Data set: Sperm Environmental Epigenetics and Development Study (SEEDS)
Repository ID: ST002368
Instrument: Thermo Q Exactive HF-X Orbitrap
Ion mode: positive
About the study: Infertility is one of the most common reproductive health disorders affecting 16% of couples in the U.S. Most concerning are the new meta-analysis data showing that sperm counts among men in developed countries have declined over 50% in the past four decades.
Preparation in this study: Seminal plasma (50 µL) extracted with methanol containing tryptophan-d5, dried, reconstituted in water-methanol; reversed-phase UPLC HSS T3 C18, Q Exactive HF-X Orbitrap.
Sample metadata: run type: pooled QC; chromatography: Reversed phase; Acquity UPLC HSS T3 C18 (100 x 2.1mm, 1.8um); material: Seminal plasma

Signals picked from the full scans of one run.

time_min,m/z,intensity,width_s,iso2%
1.89,86.046,2.5e6,15,-
1.89,86.081,2.3e6,5,-
1.89,177.066,1.5e6,3,-
1.89,218.988,1.5e6,8,-
1.89,447.202,1.2e6,13,-
1.91,317.116,3.1e6,10,-
1.91,75.032,2.3e6,10,-
1.91,204.063,1.6e6,10,-
1.91,131.322,1.5e6,6,-
1.91,339.098,1.3e6,7,-
1.91,173.079,1.1e6,10,-
1.91,324.129,9.1e5,10,-
1.93,132.197,1.9e7,6,-
1.93,132.093,1.5e7,9,13
1.93,133.108,9.1e6,6,-
1.93,132.075,8.7e6,6,-
1.93,132.130,8.7e6,7,-
1.93,166.072,7.8e6,4,-
1.93,188.054,6.6e6,4,-
1.93,432.238,3.0e6,7,-
1.93,285.178,2.2e6,7,-
1.93,158.118,1.6e6,10,-
1.93,113.023,1.1e6,10,-
1.95,132.091,1.1e7,11,-
1.95,176.066,7.6e6,7,-
1.95,155.087,6.4e6,8,-
1.95,132.008,5.0e6,7,-
1.95,244.079,2.7e6,10,-
1.95,216.054,2.7e6,10,-
1.95,232.027,2.4e6,8,-
1.95,301.143,1.3e6,11,-
1.97,132.111,1.3e7,10,-
1.97,132.085,3.0e6,8,-
1.97,203.053,1.7e6,25,-
1.99,132.132,2.6e6,13,-
2.01,136.953,8.6e6,9,-
2.01,338.169,6.0e6,8,-
2.01,230.114,5.7e6,7,-
2.01,158.081,1.4e6,6,-
2.04,127.037,2.5e7,6,-
